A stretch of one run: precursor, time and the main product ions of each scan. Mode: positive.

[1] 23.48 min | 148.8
[101.8,6]
[116.7,100]
[124.3,3]
[130.0,5]
[131.0,12]
[134.5,49]
[149.0,10]

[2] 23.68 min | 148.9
[72.7,3]
[87.0,2]
[104.7,5]
[115.2,2]
[116.0,3]
[116.6,100]
[129.8,20]
[134.5,46]
[148.9,3]

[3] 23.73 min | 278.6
[108.4,4]
[117.7,7]
[149.0,37]
[166.7,100]
[198.7,3]
[200.5,4]
[204.6,40]
[215.3,9]
[236.3,3]
[251.8,3]
[260.7,5]
[264.7,6]
[266.9,9]

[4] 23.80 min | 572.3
[260.6,39]
[290.6,34]
[293.9,15]
[370.8,14]
[382.8,5]
[416.5,40]
[428.6,15]
[461.3,19]
[481.8,25]
[503.6,14]
[515.7,61]
[526.3,36]
[527.0,21]
[535.5,21]
[540.4,26]
[553.0,100]
[559.9,52]
[564.1,30]

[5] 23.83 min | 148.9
[84.4,5]
[101.8,3]
[116.7,100]
[121.0,4]
[129.7,7]
[130.9,4]
[134.3,16]
[148.7,26]

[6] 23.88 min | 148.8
[72.7,2]
[83.4,2]
[84.8,7]
[100.3,3]
[115.2,8]
[116.1,17]
[116.7,100]
[120.8,13]
[129.6,9]
[131.0,9]
[131.7,4]
[134.5,29]
[148.7,24]

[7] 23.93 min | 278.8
[112.7,3]
[132.7,5]
[148.9,98]
[151.7,7]
[163.1,3]
[166.7,100]
[180.6,3]
[204.0,17]
[204.7,96]
[222.1,3]
[236.4,3]
[243.2,3]
[250.7,6]

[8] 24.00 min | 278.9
[148.9,57]
[163.0,3]
[166.6,39]
[203.2,7]
[203.9,3]
[204.6,100]
[222.7,3]
[249.8,3]
[260.6,3]
[264.6,4]

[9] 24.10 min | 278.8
[148.9,63]
[166.7,23]
[180.5,6]
[197.0,2]
[203.7,6]
[204.7,100]
[222.7,6]
[243.1,3]

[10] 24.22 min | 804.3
[413.1,100]
[414.1,3]
[644.7,3]
[703.7,5]
[726.1,4]
[728.9,4]
[732.1,5]
[763.5,14]
[785.6,6]
[804.0,3]

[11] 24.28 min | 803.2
[244.5,20]
[283.9,11]
[413.0,100]
[429.4,48]
[440.6,41]
[578.4,26]
[584.3,16]
[645.4,27]
[684.2,55]
[722.6,9]
[761.4,4]
[766.5,40]

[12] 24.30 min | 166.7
[86.7,2]
[108.9,4]
[120.0,54]
[132.7,6]
[134.7,100]
[138.8,14]
[148.1,9]
[149.0,34]
[149.9,9]
[150.6,6]
[152.5,54]
[153.6,2]
[166.4,61]

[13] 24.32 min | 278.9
[98.8,2]
[148.9,74]
[163.0,7]
[166.2,6]
[166.8,26]
[180.4,6]
[203.7,8]
[204.6,100]
[229.1,2]
[242.6,3]
[249.4,5]
[261.0,3]
[263.9,4]
[279.1,6]

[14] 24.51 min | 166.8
[71.9,5]
[79.2,3]
[94.9,4]
[120.0,18]
[124.0,4]
[134.7,100]
[135.5,2]
[138.7,5]
[149.0,32]
[151.6,3]
[152.4,70]
[166.5,22]

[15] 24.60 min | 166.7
[74.0,3]
[104.7,28]
[106.8,2]
[119.9,33]
[120.9,6]
[133.3,4]
[134.1,16]
[134.8,69]
[139.1,6]
[147.7,3]
[148.9,24]
[152.6,100]
[154.7,3]
[166.5,26]

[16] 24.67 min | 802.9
[272.3,9]
[413.0,32]
[443.8,18]
[523.2,20]
[574.9,16]
[629.9,21]
[668.2,22]
[690.7,20]
[739.5,27]
[740.4,8]
[747.6,26]
[756.1,22]
[768.1,33]
[770.2,5]
[784.1,100]
[787.5,3]

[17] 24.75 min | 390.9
[112.4,3]
[149.0,100]
[163.0,4]
[166.8,58]
[180.8,3]
[260.5,12]
[278.1,3]
[278.7,74]

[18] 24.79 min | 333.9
[149.7,11]
[216.7,24]
[285.4,10]
[298.9,73]
[315.2,55]
[316.6,100]
[317.2,6]
[331.3,8]
[334.0,5]

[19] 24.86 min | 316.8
[116.0,3]
[172.9,4]
[177.8,7]
[180.0,7]
[186.9,6]
[210.8,6]
[222.5,15]
[237.0,11]
[240.3,4]
[245.8,14]
[253.5,7]
[260.1,5]
[262.9,7]
[273.8,6]
[280.8,28]
[285.8,9]
[287.5,9]
[291.4,4]
[297.1,4]
[298.6,100]
[302.4,5]
[308.7,10]

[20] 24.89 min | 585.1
[201.1,45]
[272.9,67]
[276.0,12]
[314.9,20]
[357.1,22]
[388.4,23]
[389.1,9]
[402.8,9]
[415.9,29]
[424.4,9]
[456.0,15]
[467.6,30]
[472.9,100]
[483.0,29]
[497.0,52]
[557.5,32]
[567.2,37]
[582.4,6]

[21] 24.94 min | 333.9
[208.8,7]
[220.8,5]
[287.2,20]
[294.7,3]
[298.9,17]
[304.9,3]
[316.7,100]
[319.9,13]

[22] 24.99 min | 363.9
[149.0,3]
[211.6,7]
[240.9,7]
[259.2,2]
[269.5,3]
[290.6,4]
[295.7,14]
[311.0,2]
[317.4,5]
[328.1,2]
[329.0,8]
[332.4,2]
[346.1,16]
[346.9,100]
[352.2,10]

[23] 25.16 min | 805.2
[300.9,3]
[413.0,85]
[414.1,100]
[446.4,4]
[491.1,4]
[523.9,3]
[548.0,6]
[631.3,7]
[649.4,3]
[682.8,5]
[722.7,7]
[759.0,10]
[778.6,8]
[788.8,16]
[805.0,4]

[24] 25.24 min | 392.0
[112.5,3]
[149.0,100]
[150.1,3]
[163.1,4]
[166.1,3]
[166.7,51]
[180.7,7]
[258.3,2]
[259.9,7]
[260.6,12]
[278.7,86]
[279.9,2]

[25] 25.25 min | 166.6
[104.8,7]
[119.8,29]
[133.6,2]
[134.7,100]
[147.6,4]
[148.9,79]
[150.9,8]
[152.5,60]
[166.7,34]

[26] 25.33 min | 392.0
[112.7,4]
[149.0,100]
[163.0,4]
[165.9,2]
[166.7,56]
[180.6,4]
[260.4,24]
[278.8,77]
[279.7,2]

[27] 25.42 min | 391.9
[149.0,100]
[150.0,3]
[163.0,5]
[165.9,2]
[166.7,46]
[180.1,2]
[180.8,3]
[195.1,3]
[259.7,7]
[260.6,17]
[278.1,9]
[278.8,73]
[279.6,3]

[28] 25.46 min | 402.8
[156.7,3]
[212.6,5]
[216.6,4]
[258.7,4]
[268.6,16]
[272.7,26]
[327.3,3]
[328.7,100]
[360.7,21]

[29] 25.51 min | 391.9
[112.6,3]
[149.0,100]
[150.0,3]
[162.9,2]
[166.8,60]
[180.9,5]
[260.5,17]
[278.7,61]
[279.8,2]

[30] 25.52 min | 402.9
[156.8,4]
[212.6,8]
[216.6,3]
[258.8,8]
[268.5,7]
[272.6,27]
[311.5,2]
[328.6,100]
[329.8,3]
[360.8,18]

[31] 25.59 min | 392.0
[112.8,3]
[149.0,100]
[150.0,3]
[166.7,69]
[180.5,2]
[259.4,3]
[260.5,17]
[278.1,4]
[278.7,81]
[279.7,6]

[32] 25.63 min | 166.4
[73.8,6]
[108.8,6]
[119.9,66]
[130.6,3]
[132.6,9]
[133.6,4]
[134.7,59]
[147.6,15]
[148.8,83]
[152.5,100]
[166.7,22]

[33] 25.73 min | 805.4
[413.0,100]
[414.0,91]
[415.2,13]
[463.3,3]
[577.5,5]
[632.3,4]
[656.0,4]
[691.3,7]
[717.4,11]
[751.8,3]
[766.9,14]
[770.0,21]
[805.5,21]

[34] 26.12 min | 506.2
[300.0,7]
[342.1,11]
[351.9,27]
[360.9,12]
[362.8,8]
[386.8,5]
[388.1,5]
[419.2,16]
[431.7,76]
[445.3,100]
[448.7,20]
[461.5,30]
[487.3,11]
[506.4,9]

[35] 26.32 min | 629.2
[201.6,10]
[240.0,34]
[333.7,36]
[334.9,20]
[352.5,61]
[377.0,11]
[395.4,16]
[417.0,22]
[455.9,10]
[460.4,37]
[491.7,12]
[492.6,13]
[501.2,37]
[517.0,100]
[518.2,21]
[525.9,14]
[534.7,26]
[538.2,16]
[546.1,36]
[546.9,33]
[548.1,10]
[582.3,38]

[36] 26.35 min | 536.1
[252.9,12]
[267.9,39]
[281.0,34]
[298.5,42]
[325.8,16]
[334.0,98]
[376.7,31]
[383.4,48]
[386.6,12]
[396.7,46]
[411.1,30]
[441.4,44]
[442.5,67]
[475.2,63]
[491.9,24]
[503.2,77]
[507.0,31]
[518.4,42]
[520.3,15]
[521.5,70]
[527.0,19]
[535.7,100]

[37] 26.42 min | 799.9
[369.1,28]
[432.4,100]
[459.5,10]
[509.2,39]
[529.2,40]
[605.7,75]
[609.2,13]
[644.2,16]
[715.0,61]
[723.7,68]
[737.4,89]
[739.8,73]
[743.0,42]
[752.6,13]
[761.9,25]
[764.0,50]
[767.3,27]
[768.0,7]

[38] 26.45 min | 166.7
[95.8,7]
[120.0,35]
[120.9,13]
[134.7,81]
[148.9,100]
[149.8,3]
[151.7,6]
[152.5,77]
[162.8,8]
[166.7,32]

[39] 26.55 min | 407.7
[128.8,11]
[148.9,100]
[166.0,12]
[166.8,30]
[183.5,3]
[217.9,7]
[229.6,15]
[236.6,9]
[238.4,20]
[239.1,14]
[254.1,6]
[260.5,4]
[278.8,45]
[295.0,6]
[313.1,11]
[344.5,13]
[368.9,5]
[388.8,20]
[390.2,19]
[391.2,5]

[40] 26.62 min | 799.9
[325.2,16]
[333.2,11]
[334.6,10]
[368.8,25]
[403.9,9]
[472.0,100]
[613.0,48]
[643.1,54]
[661.4,50]
[686.8,34]
[700.6,11]
[704.4,52]
[751.0,72]
[753.9,10]
[766.1,10]
[767.9,71]
[781.4,26]

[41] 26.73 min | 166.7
[119.8,39]
[120.9,3]
[133.8,3]
[134.7,27]
[149.0,100]
[151.4,8]
[152.6,41]
[163.1,4]
[166.7,17]

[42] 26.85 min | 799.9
[376.4,27]
[422.7,31]
[516.3,52]
[531.7,25]
[565.0,11]
[569.8,83]
[607.5,50]
[670.3,21]
[674.8,27]
[684.3,20]
[705.7,56]
[714.4,20]
[724.8,19]
[732.2,3]
[743.6,72]
[763.1,100]
[781.8,67]

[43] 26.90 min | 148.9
[116.6,100]
[130.4,6]
[134.5,21]
[148.7,19]

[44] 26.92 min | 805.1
[316.8,6]
[367.0,3]
[390.6,9]
[412.3,3]
[413.0,100]
[414.1,93]
[430.8,6]
[451.1,12]
[498.6,2]
[506.3,3]
[594.4,3]
[618.8,10]
[647.7,4]
[699.4,3]
[718.5,3]
[760.5,10]
[773.9,3]
[805.3,13]

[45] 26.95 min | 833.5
[267.3,21]
[298.0,100]
[298.9,34]
[316.9,20]
[354.7,14]
[355.7,61]
[360.6,20]
[373.6,31]
[386.4,11]
[428.5,29]
[564.3,25]
[566.4,44]
[631.4,18]
[685.0,10]
[700.7,15]
[707.6,51]
[719.3,11]
[787.5,58]
[797.4,24]
[801.8,12]
[815.8,55]
[821.6,56]

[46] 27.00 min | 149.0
[84.9,5]
[88.0,2]
[104.8,2]
[105.8,7]
[116.6,100]
[117.5,7]
[129.8,9]
[134.7,18]

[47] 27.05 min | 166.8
[73.8,5]
[92.8,5]
[119.9,32]
[133.6,7]
[134.7,55]
[138.9,7]
[148.9,100]
[152.6,31]
[162.8,3]
[166.8,13]

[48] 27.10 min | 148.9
[104.9,6]
[116.6,100]
[130.3,9]
[134.4,13]

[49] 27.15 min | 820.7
[377.0,29]
[382.7,58]
[429.2,18]
[434.2,12]
[467.7,9]
[489.9,100]
[508.7,24]
[536.5,35]
[574.8,8]
[595.9,25]
[603.3,40]
[620.5,28]
[625.2,22]
[635.0,8]
[679.7,12]
[681.0,15]
[716.4,61]
[736.4,20]
[741.1,38]
[771.0,34]
[774.1,13]
[803.1,12]

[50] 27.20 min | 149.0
[84.7,8]
[116.7,100]
[129.6,5]
[130.7,2]
[131.4,11]
[134.4,30]
[147.4,3]
[148.7,27]

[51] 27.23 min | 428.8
[225.1,64]
[226.9,21]
[254.0,11]
[283.0,22]
[294.9,16]
[300.6,52]
[301.4,90]
[328.9,6]
[331.2,57]
[335.9,32]
[341.1,44]
[345.0,26]
[358.3,66]
[372.5,100]
[383.0,14]
[385.1,61]
[390.8,19]
[404.5,21]
[421.0,8]
[429.2,63]

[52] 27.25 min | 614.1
[202.4,50]
[220.8,38]
[253.3,36]
[278.1,72]
[278.8,18]
[283.9,73]
[307.5,59]
[335.0,31]
[373.1,46]
[378.4,37]
[386.7,45]
[390.9,32]
[412.5,18]
[414.9,100]
[455.1,29]
[457.1,23]
[478.2,36]
[488.9,21]
[550.1,55]
[569.2,98]
[577.2,50]
[578.3,48]

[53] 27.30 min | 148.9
[72.8,3]
[101.9,13]
[116.6,100]
[120.9,5]
[129.8,18]
[131.0,4]
[132.3,10]
[134.5,11]

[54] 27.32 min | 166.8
[84.7,5]
[120.0,17]
[134.7,34]
[148.9,100]
[152.6,28]
[162.8,2]
[166.7,12]

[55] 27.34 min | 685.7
[270.8,5]
[281.0,15]
[282.7,25]
[298.6,5]
[299.5,5]
[354.8,9]
[356.0,5]
[356.8,6]
[358.6,65]
[359.6,56]
[360.5,19]
[362.7,7]
[372.1,6]
[387.0,7]
[428.9,31]
[429.8,100]
[430.8,8]
[461.2,18]
[462.4,7]
[546.9,5]
[605.1,8]
[685.4,9]

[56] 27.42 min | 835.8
[268.0,17]
[284.6,34]
[285.5,16]
[298.1,26]
[299.2,49]
[346.3,55]
[354.9,17]
[355.9,23]
[358.1,46]
[359.7,21]
[370.7,46]
[371.8,59]
[429.9,46]
[444.9,97]
[445.7,44]
[509.2,16]
[523.5,19]
[677.3,21]
[781.7,20]
[803.0,24]
[816.5,15]
[835.5,100]

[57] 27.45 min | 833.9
[271.0,12]
[282.5,14]
[284.6,10]
[285.8,18]
[298.6,16]
[313.6,20]
[355.0,100]
[356.1,19]
[358.4,41]
[370.8,15]
[428.8,44]
[443.0,21]
[444.9,18]
[534.0,10]
[557.1,9]
[595.1,52]
[608.7,10]
[634.7,40]
[786.6,35]
[798.5,10]
[817.1,24]
[829.2,52]

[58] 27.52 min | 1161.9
[496.0,35]
[802.4,100]
[1129.7,10]
[1161.7,72]

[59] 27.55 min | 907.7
[281.8,12]
[284.6,18]
[286.6,14]
[298.1,11]
[299.6,21]
[325.1,15]
[340.6,23]
[342.0,17]
[354.9,51]
[356.0,15]
[356.9,10]
[358.5,68]
[359.8,48]
[372.7,21]
[412.9,11]
[428.8,100]
[429.8,52]
[430.8,27]
[502.7,15]
[503.9,23]
[814.8,12]
[907.5,14]

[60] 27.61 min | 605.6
[279.2,9]
[317.1,10]
[336.6,6]
[402.0,14]
[419.0,46]
[425.6,24]
[437.0,18]
[461.6,7]
[464.4,8]
[478.3,22]
[479.5,7]
[482.9,14]
[483.9,6]
[491.8,7]
[493.0,36]
[493.6,52]
[512.8,6]
[549.4,94]
[578.4,8]
[595.0,100]
[596.2,27]
[605.2,6]

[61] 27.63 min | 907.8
[284.5,14]
[298.5,28]
[299.5,17]
[325.5,13]
[341.7,7]
[343.8,9]
[354.8,62]
[355.8,27]
[356.9,13]
[358.1,53]
[358.9,44]
[359.6,27]
[360.4,21]
[372.3,12]
[428.8,100]
[429.9,87]
[430.8,54]
[462.3,9]
[502.5,7]
[599.3,7]
[906.3,18]
[907.5,15]

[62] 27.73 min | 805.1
[309.0,3]
[350.6,4]
[352.8,3]
[394.3,2]
[412.4,8]
[413.1,100]
[414.1,89]
[474.6,5]
[476.4,2]
[486.9,5]
[491.4,3]
[495.1,3]
[505.8,2]
[508.7,4]
[577.4,4]
[591.0,3]
[674.4,2]
[759.1,14]
[786.5,4]
[805.3,7]

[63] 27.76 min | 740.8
[348.7,25]
[364.1,49]
[368.7,25]
[381.6,57]
[400.0,22]
[490.2,24]
[510.3,24]
[533.7,54]
[543.3,26]
[627.2,100]
[639.4,25]
[646.7,13]
[660.7,85]
[661.7,80]
[680.1,21]
[689.4,30]
[691.2,29]
[696.2,41]
[716.7,18]
[722.4,16]
[728.5,18]
[741.2,52]

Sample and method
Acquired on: LCQ Advantage
Run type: medium control
Treatment: taurolithocholic acid (TLCA)
Data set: Biofilm inhibitor taurolithocholic acid alters colony morphology, specialized metabolism, and virulence of Pseudomonas aeruginosa
Keywords: Bile acids, biofilms, taurolithocholic acid
Repository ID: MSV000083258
